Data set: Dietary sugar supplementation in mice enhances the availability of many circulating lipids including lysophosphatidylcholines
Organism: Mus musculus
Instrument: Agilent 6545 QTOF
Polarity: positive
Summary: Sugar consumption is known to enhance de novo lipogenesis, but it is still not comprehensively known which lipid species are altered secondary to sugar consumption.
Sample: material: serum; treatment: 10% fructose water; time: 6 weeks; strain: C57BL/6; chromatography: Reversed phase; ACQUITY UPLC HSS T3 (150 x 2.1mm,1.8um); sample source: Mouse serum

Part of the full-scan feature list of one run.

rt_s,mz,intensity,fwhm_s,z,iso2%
342,469.4,3.8e2,7,-,-
344,283.3,1.3e3,13,-,-
344,556.4,8.5e2,7,1,-
345,263.2,4.2e2,4,-,-
346,424.4,8.3e2,12,-,-
346,511.4,3.7e2,7,-,-
347,257.3,3.9e2,3,-,-
347,299.3,5.0e2,6,-,-
348,314.2,1.0e3,7,-,-
348,286.3,4.0e2,5,-,-
348,804.5,5.5e2,228,-,-
348,484.4,3.5e2,11,-,-
349,214.9,3.8e2,5,-,-
350,293.3,9.6e2,8,-,-
350,512.4,9.4e2,8,1,-
350,321.2,1.9e3,9,1,-
350,548.4,1.3e3,8,1,-
350,814.8,4.4e2,34,-,-
350,672.4,3.3e2,3,-,-
353,462.8,3.6e2,6,-,-
353,482.4,2.1e3,14,-,-
353,438.4,1.8e3,16,-,-
353,660.5,3.3e2,2,-,-
354,588.8,3.8e2,36,-,-
354,908.6,3.3e2,12,-,-
354,195.1,3.3e2,4,-,-
354,792.8,7.3e2,36,-,-
354,421.4,5.0e2,22,-,-
355,283.3,1.2e3,6,-,-
356,443.3,4.9e2,21,-,-
356,469.4,4.4e2,7,-,-
357,283.3,1.1e3,2,-,-
357,748.8,9.8e2,4,-,-
357,377.3,7.6e2,24,-,-
358,394.4,1.1e3,27,1,-
358,614.5,3.6e2,6,-,-
358,468.4,1.2e3,7,-,-
358,357.4,6.9e2,13,-,-
359,283.3,1.2e3,2,-,-
359,338.4,4.7e2,14,-,-
359,464.4,4.0e2,25,-,-
360,501.4,3.8e2,7,-,-
360,283.3,1.1e3,5,-,-
361,672.4,3.5e2,9,-,-
361,792.8,6.7e2,21,-,-
361,439.4,5.3e2,25,-,-
361,864.5,3.5e2,5,-,-
362,515.4,4.4e2,6,-,-
362,151.1,3.2e2,4,-,-
362,328.4,1.2e3,13,-,-
363,438.4,1.5e3,10,-,-
363,310.3,1.2e3,14,1,-
363,424.4,1.1e3,9,1,-
364,333.3,5.5e2,26,-,-
364,407.3,3.7e2,4,-,-
365,283.3,1.3e3,4,-,-
365,484.4,4.0e2,10,-,-
366,321.2,6.8e2,10,-,-
366,515.4,4.2e2,6,-,-
366,329.4,3.7e2,8,-,-
366,281.3,4.0e2,7,-,-
367,588.8,3.4e2,10,-,-
367,572.4,3.2e2,5,-,-
368,666.4,3.2e2,5,-,-
369,1298.7,3.5e2,30,-,-
369,702.5,5.3e2,15,-,-
369,440.4,3.5e2,3,-,-
369,528.4,3.4e2,34,-,-
370,363.3,6.0e2,7,-,-
370,501.4,3.4e2,5,-,-
370,380.3,7.0e2,8,-,-
370,350.3,4.5e2,18,-,-
370,610.8,3.6e2,4,-,-
370,521.3,3.3e2,5,-,-
371,748.8,9.8e2,12,-,-
371,572.4,3.6e2,8,-,-
373,336.3,2.0e3,7,-,-
373,441.4,6.5e2,8,-,-
374,376.3,7.8e2,6,-,-
374,952.6,3.4e2,11,-,-
375,508.4,7.3e2,9,-,-
375,298.3,5.2e2,7,-,-
375,770.8,1.1e3,308,-,-
376,337.3,6.1e2,8,-,-
376,283.3,1.5e3,29,-,-
376,658.5,7.6e2,15,1,-
376,319.3,6.2e2,7,-,-
377,820.5,3.5e2,9,-,-
380,484.4,3.3e2,15,-,-
380,358.4,7.0e2,8,-,-
381,615.5,4.7e2,14,-,-
382,489.2,1.5e3,7,-,-
382,511.2,7.3e2,5,-,-
383,506.2,8.2e2,7,-,-
383,430.4,7.4e2,6,-,-
383,321.2,6.1e2,6,-,-
383,672.4,3.8e2,14,-,-
384,614.5,1.1e3,15,-,-
384,892.5,4.0e2,38,-,-
384,604.4,3.5e2,4,-,-
